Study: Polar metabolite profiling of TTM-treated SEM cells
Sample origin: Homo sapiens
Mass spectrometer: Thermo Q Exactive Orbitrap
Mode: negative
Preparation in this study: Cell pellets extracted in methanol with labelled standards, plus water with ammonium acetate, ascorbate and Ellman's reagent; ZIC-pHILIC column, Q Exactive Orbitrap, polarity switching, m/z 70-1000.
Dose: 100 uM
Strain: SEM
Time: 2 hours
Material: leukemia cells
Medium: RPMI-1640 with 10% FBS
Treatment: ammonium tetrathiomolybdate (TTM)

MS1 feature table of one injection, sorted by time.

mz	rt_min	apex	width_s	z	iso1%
185.968	7.83	4.9e5	16	-	-
96.977	7.83	4.9e5	25	-	-
389.053	7.83	4.0e5	21	-	-
407.083	7.83	4.0e5	15	-	-
135.945	7.83	3.4e5	23	-	-
233.047	7.85	3.3e6	47	-	-
311.007	7.85	2.8e6	14	-	-
315.063	7.85	1.6e6	10	1	29
399.023	7.85	1.4e6	12	-	-
365.053	7.85	1.3e6	15	-	-
465.068	7.85	1.2e6	10	-	-
393.083	7.85	1.2e6	9	-	-
333.027	7.85	1.1e6	10	-	-
388.984	7.85	7.9e5	12	-	-
314.088	7.85	6.6e5	22	-	-
387.037	7.85	6.6e5	10	-	-
161.026	7.85	5.5e5	8	-	-
477.989	7.85	5.2e5	7	-	-
378.048	7.85	5.1e5	7	-	-
266.998	7.85	5.0e5	12	-	-
95.980	7.85	4.9e5	35	-	-
112.985	7.85	4.6e5	31	-	-
435.094	7.85	4.5e5	21	-	-
282.061	7.85	3.7e5	9	-	-
218.029	7.85	3.5e5	6	-	-
135.017	7.85	2.6e5	9	-	-
372.073	7.87	1.3e6	9	-	-
164.038	7.87	9.1e5	13	-	-
232.051	7.87	8.4e5	13	-	-
411.095	7.87	2.7e5	5	-	-
76.970	7.89	8.1e5	35	-	-
365.012	7.89	7.7e5	10	-	-
363.037	7.89	7.5e5	10	-	-
84.009	7.89	6.5e5	28	-	-
346.078	7.89	6.1e5	13	-	-
236.077	7.89	5.2e5	14	-	-
260.077	7.89	4.2e5	30	-	-
291.052	7.91	2.9e6	10	-	-
446.990	7.91	2.0e6	9	-	-
247.026	7.91	2.0e6	10	-	-
80.965	7.91	1.1e6	58	-	-
353.053	7.91	1.1e6	9	-	-
325.041	7.91	7.9e5	12	-	-
386.093	7.91	5.1e5	9	-	-
173.026	7.91	4.6e5	10	-	-
231.954	7.91	3.8e5	15	-	-
309.052	7.93	2.9e6	12	-	-
375.085	7.93	1.8e6	7	-	-
109.040	7.93	1.8e6	17	-	-
103.006	7.93	1.5e6	5	-	-
403.110	7.93	9.1e5	7	-	-
387.066	7.93	7.6e5	10	-	-
153.019	7.93	6.7e5	5	-	-
290.056	7.93	6.5e5	5	-	-
364.057	7.93	3.6e5	12	-	-
83.762	7.93	2.7e5	5	-	-
219.050	7.95	3.3e6	18	-	-
345.074	7.95	2.4e6	14	-	-
153.030	7.95	1.5e6	25	-	-
157.062	7.95	1.2e6	13	-	-
184.025	7.95	1.1e6	29	-	-
195.051	7.95	6.8e5	5	-	-
808.120	7.95	5.3e5	9	-	-
457.028	7.95	4.6e5	7	-	-
293.068	7.97	1.6e6	8	-	-
262.061	7.97	1.4e6	10	-	-
91.022	7.97	7.4e5	35	-	-
303.035	7.97	6.3e5	29	-	-
449.006	7.97	6.1e5	6	-	-
272.041	7.97	5.4e5	25	-	-
371.028	7.99	2.8e6	11	-	-
418.995	7.99	2.1e6	11	-	-
105.008	7.99	1.5e6	13	-	-
279.072	7.99	7.2e5	5	-	-
115.003	8.01	8.0e5	10	-	-
367.099	8.03	3.5e6	13	-	-
487.039	8.03	2.4e6	14	-	-
353.018	8.03	1.8e6	8	-	-
489.054	8.04	1.8e6	8	-	-
87.009	8.06	3.1e6	28	-	-
461.060	8.06	3.0e6	10	-	-
316.990	8.06	2.7e6	15	-	-
337.088	8.06	2.4e6	10	-	-
351.054	8.06	2.1e6	10	-	-
133.014	8.06	1.7e6	18	-	-
460.047	8.06	1.4e6	11	-	-
365.072	8.06	8.2e5	28	-	-
321.044	8.08	2.2e6	25	-	-
301.077	8.10	3.4e6	16	-	-
229.976	8.10	2.0e6	18	-	-
277.056	8.12	1.9e6	49	-	-
157.011	8.12	1.1e6	18	-	-
91.731	8.12	7.0e5	23	-	-
401.038	8.14	2.2e6	11	-	-
307.065	8.14	1.7e6	9	-	-
101.004	8.14	1.3e6	13	-	-
276.987	8.14	1.1e6	13	-	-
135.073	8.16	3.4e6	10	-	-
318.083	8.16	1.1e6	21	-	-
291.083	8.16	9.0e5	9	-	-
320.997	8.18	2.7e6	20	-	-
138.037	8.18	2.5e6	14	-	-
202.035	8.18	1.3e6	22	-	-
266.030	8.18	9.7e5	20	-	-
244.046	8.20	2.4e6	14	-	-
249.048	8.20	1.1e6	18	-	-
119.035	8.20	8.8e5	14	-	-
76.970	8.20	6.4e5	8	-	-
145.014	8.24	1.8e6	29	-	-
118.014	8.24	1.7e6	17	-	-
189.051	8.26	1.4e6	18	-	-
275.013	8.26	1.3e6	163	-	-
262.056	8.26	9.8e5	8	-	-
307.065	8.27	1.9e6	16	-	-
351.002	8.27	1.4e6	11	-	-
132.868	8.27	1.3e6	26	-	-
396.971	8.27	1.3e6	29	-	-
182.045	8.29	3.1e6	25	-	-
305.032	8.29	2.2e6	12	-	-
183.006	8.29	1.4e6	11	-	-
212.056	8.29	1.3e6	17	-	-
192.988	8.29	1.1e6	16	-	-
586.990	8.29	8.9e5	12	-	-
333.082	8.29	7.6e5	24	-	-
251.046	8.29	7.2e5	16	-	-
485.077	8.29	5.9e5	12	-	-
83.014	8.29	4.9e5	25	-	-
85.029	8.31	3.2e6	14	-	-
393.078	8.31	2.1e6	14	-	-
405.028	8.33	1.1e6	10	-	-
152.996	8.33	7.7e5	18	-	-
210.040	8.33	6.3e5	21	-	-
377.033	8.35	8.8e5	16	-	-
357.067	8.37	3.4e6	15	-	-
369.013	8.37	1.5e6	20	-	-
390.036	8.37	1.3e6	13	-	-
320.070	8.37	9.0e5	25	-	-
385.062	8.37	6.5e5	8	-	-
493.062	8.37	4.2e5	14	-	-
134.895	8.39	2.6e6	24	-	-
134.989	8.39	1.6e6	13	-	-
278.040	8.39	8.8e5	18	-	-
217.082	8.39	7.4e5	12	-	-
216.051	8.39	6.1e5	13	-	-
236.049	8.39	4.7e5	12	-	-
170.046	8.41	1.1e6	16	-	-
295.055	8.41	1.1e6	23	-	-
112.985	8.41	1.1e6	40	-	-
140.035	8.41	7.8e5	9	-	-
306.082	8.41	5.9e5	14	-	-
395.083	8.41	4.9e5	20	-	-
391.068	8.41	4.4e5	8	-	-
335.062	8.43	1.0e6	7	-	-
379.068	8.43	9.5e5	29	-	-
258.061	8.43	6.0e5	17	-	-
271.046	8.43	4.0e5	17	-	-
274.056	8.43	3.9e5	10	-	-
392.002	8.43	3.6e5	7	-	-
437.074	8.45	2.4e6	21	-	-
101.004	8.45	1.0e6	8	-	-
389.072	8.45	4.6e5	10	-	-
236.077	8.47	1.4e6	25	-	-
213.040	8.47	8.2e5	18	-	-
239.003	8.47	8.1e5	17	-	-
356.083	8.47	6.8e5	10	-	-
407.063	8.47	6.7e5	16	-	-
270.062	8.47	5.3e5	15	-	-
330.083	8.47	3.3e5	8	-	-
362.041	8.49	3.3e6	16	-	-
259.984	8.49	2.1e6	6	-	-
276.987	8.49	1.6e6	7	-	-
160.025	8.49	1.3e6	18	-	-
134.865	8.49	1.2e6	15	-	-
157.011	8.49	5.2e5	14	-	-
87.045	8.49	3.5e5	9	-	-
117.015	8.49	3.5e5	12	-	-
165.019	8.50	7.1e5	26	-	-
218.067	8.50	6.9e5	24	-	-
220.046	8.52	2.5e6	20	-	-
351.073	8.52	1.6e6	16	-	-
264.072	8.52	9.4e5	28	-	-
364.068	8.52	7.6e5	17	-	-
135.046	8.52	6.9e5	10	-	-
248.077	8.54	7.1e5	16	-	-
221.066	8.54	5.6e5	12	-	-
281.030	8.54	3.9e5	14	-	-
131.035	8.56	1.2e6	17	-	-
363.055	8.56	4.4e5	8	-	-
294.083	8.56	3.3e5	6	-	-
160.842	8.58	2.8e6	7	-	-
231.062	8.58	2.4e6	13	-	-
465.068	8.58	1.2e6	10	-	-
188.056	8.58	8.1e5	22	-	-
418.067	8.58	5.6e5	8	-	-
171.139	8.58	5.1e5	16	-	-
195.030	8.58	5.0e5	17	-	-
251.077	8.58	3.3e5	8	-	-
152.989	8.60	1.3e6	13	-	-
350.975	8.60	1.3e6	8	-	-
439.148	8.60	1.2e6	13	1	32
